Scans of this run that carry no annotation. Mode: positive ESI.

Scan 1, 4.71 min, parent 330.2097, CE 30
main peaks, >10% at m/z 237.2568, 213.0892, 217.8863, 266.9560.

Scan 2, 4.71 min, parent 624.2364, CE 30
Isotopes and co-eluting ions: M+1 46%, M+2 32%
main peaks, >10% at m/z 239.0948, 299.0620, 225.0425, 422.7527, 546.0833, 477.3517, 95.1107.

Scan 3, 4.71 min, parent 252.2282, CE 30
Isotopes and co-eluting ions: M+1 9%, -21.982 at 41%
main peaks, >10% at m/z 102.1282, 88.8947, 88.9826, 72.0155, 62.9149.

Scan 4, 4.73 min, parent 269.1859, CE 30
main peaks, >10% at m/z 104.9930, 269.1853, 223.1808, 64.9549.

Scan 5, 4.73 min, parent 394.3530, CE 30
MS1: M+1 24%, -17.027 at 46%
main peaks, >10% at m/z 91.5513, 89.0602, 91.5564, 154.1714, 92.7537, 80.9227, 68.7411.

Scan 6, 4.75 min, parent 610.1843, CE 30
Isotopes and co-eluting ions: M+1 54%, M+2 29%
main peaks, >10% at m/z 355.0706, 239.0953, 438.7133, 387.8943, 363.7384, 91.0585, 80.0370, 64.9570.

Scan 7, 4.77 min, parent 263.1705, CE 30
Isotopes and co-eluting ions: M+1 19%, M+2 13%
main peaks, >10% at m/z 161.0660, 119.0194, 179.0763, 137.0295, 101.0089.
other peaks, <10% at m/z 161.0415, 132.1385, 179.0520, 203.1132, 143.0556, 179.0388, 116.0709.

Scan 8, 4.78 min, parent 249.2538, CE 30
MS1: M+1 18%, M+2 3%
main peaks, >10% at m/z 132.1386, 118.1228.
other peaks, <10% at m/z 164.0748, 62.9271.

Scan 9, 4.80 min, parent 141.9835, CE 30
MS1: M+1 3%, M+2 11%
main peaks, >10% at m/z 124.0393, 118.9678, 58.0661, 101.0966, 76.0821, 73.0851.

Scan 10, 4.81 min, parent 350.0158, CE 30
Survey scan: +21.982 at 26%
main peaks, >10% at m/z 190.0509, 350.0180, 190.0140, 306.0273, 262.0355, 87.0653, 278.7667, 106.0519, 221.0626.

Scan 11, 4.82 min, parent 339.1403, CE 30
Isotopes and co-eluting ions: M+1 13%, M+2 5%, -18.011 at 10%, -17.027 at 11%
main peaks, >10% at m/z 177.0869, 91.5510, 160.0607, 91.5571, 242.3849, 310.8504, 156.7619, 102.6641, 108.7651, 85.2521, 57.8193, 64.8752, 60.1922.

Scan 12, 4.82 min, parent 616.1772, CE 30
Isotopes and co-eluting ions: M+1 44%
main peaks, >10% at m/z 616.1795, 502.1274, 246.9562, 280.9010, 341.9680, 408.0456, 467.2763, 219.0987.

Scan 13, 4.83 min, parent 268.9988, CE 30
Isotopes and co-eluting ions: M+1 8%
main peaks, >10% at m/z 104.9928, 223.1809.
other peaks, <10% at m/z 120.1525, 265.8123.

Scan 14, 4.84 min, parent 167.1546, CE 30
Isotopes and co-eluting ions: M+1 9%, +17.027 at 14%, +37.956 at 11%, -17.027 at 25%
main peaks, >10% at m/z 167.1544.
other peaks, <10% at m/z 91.5539, 59.2688, 131.0476, 69.3504, 79.4673.

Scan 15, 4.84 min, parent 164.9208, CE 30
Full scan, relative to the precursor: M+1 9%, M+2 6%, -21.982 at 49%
main peaks, >10% at m/z 164.9202, 117.9902, 60.0103.

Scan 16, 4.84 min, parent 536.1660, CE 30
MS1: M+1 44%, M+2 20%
main peaks, >10% at m/z 299.0625, 189.2263, 132.0311, 239.0946, 57.9828.

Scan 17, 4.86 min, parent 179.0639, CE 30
main peaks, >10% at m/z 179.0635, 91.5504, 165.4407, 164.6282, 85.3627, 143.2006.
other peaks, <10% at m/z 60.0110, 55.3189.

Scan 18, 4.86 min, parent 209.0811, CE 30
main peaks, >10% at m/z 149.0232, 91.5545, 151.3029, 81.4244, 51.8295, 57.4224.

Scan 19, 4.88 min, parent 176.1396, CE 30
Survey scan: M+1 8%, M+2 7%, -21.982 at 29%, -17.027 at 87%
main peaks, >10% at m/z 118.0866, 176.1427, 54.9446.

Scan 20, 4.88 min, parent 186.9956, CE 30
main peaks, >10% at m/z 88.0223, 104.9928, 127.0763.

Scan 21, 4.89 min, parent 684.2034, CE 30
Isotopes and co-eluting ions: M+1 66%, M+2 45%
main peaks, >10% at m/z 462.5010, 452.9307, 135.8539, 230.9302, 167.0740, 91.0582, 254.0854.

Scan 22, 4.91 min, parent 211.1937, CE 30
main peaks, >10% at m/z 88.1126, 199.9718, 151.1122, 109.1016.

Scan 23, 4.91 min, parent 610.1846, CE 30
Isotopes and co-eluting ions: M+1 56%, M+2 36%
main peaks, >10% at m/z 355.0705, 239.0953, 281.2940, 197.1121, 105.9453, 116.1390.

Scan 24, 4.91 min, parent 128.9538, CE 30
main peaks, >10% at m/z 88.1129, 128.9537, 62.9826.
other peaks, <10% at m/z 86.0971, 102.0658.

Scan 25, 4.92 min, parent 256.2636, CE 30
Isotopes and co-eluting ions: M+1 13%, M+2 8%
main peaks, >10% at m/z 256.2640, 91.5555, 120.2113, 242.6627, 134.4171, 89.0606, 151.3963, 58.6477, 82.7441, 66.1991, 54.5620, 50.5054.

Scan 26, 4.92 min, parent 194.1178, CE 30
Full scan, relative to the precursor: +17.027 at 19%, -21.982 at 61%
main peaks, >10% at m/z 194.1178, 135.0441.
other peaks, <10% at m/z 176.1067, 167.1016, 123.0153, 130.0756, 110.9637.

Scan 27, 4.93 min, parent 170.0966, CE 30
main peaks, >10% at m/z 170.0963, 111.0918, 121.0478, 128.9543, 141.1284.
other peaks, <10% at m/z 158.0519.

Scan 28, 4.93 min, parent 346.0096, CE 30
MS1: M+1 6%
main peaks, >10% at m/z 115.5617, 259.7730, 201.6002, 271.3785, 103.9950, 202.0925, 109.1710, 110.3357, 71.4077.

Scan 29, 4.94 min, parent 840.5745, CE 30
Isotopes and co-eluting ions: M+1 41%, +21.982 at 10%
main peaks, >10% at m/z 733.5803, 133.2325, 94.2183, 165.3018, 86.7252, 74.8769, 99.6360, 91.5391, 99.6093, 66.5700.

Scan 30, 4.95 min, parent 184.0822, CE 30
main peaks, >10% at m/z 137.0298, 86.0975, 169.8332, 117.8644, 109.0217, 64.0451.

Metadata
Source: Homo sapiens
MS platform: Thermo Q Exactive Orbitrap
Run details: clinical group: MSUD after liver transplant; extract: methanol; material: whole blood; method: reversed-phase C18, positive mode; sample source: Whole blood; chromatography: Reversed phase; Phenomenex Kinetex C18 (30 x 2.1mm,1.7um)
Dataset: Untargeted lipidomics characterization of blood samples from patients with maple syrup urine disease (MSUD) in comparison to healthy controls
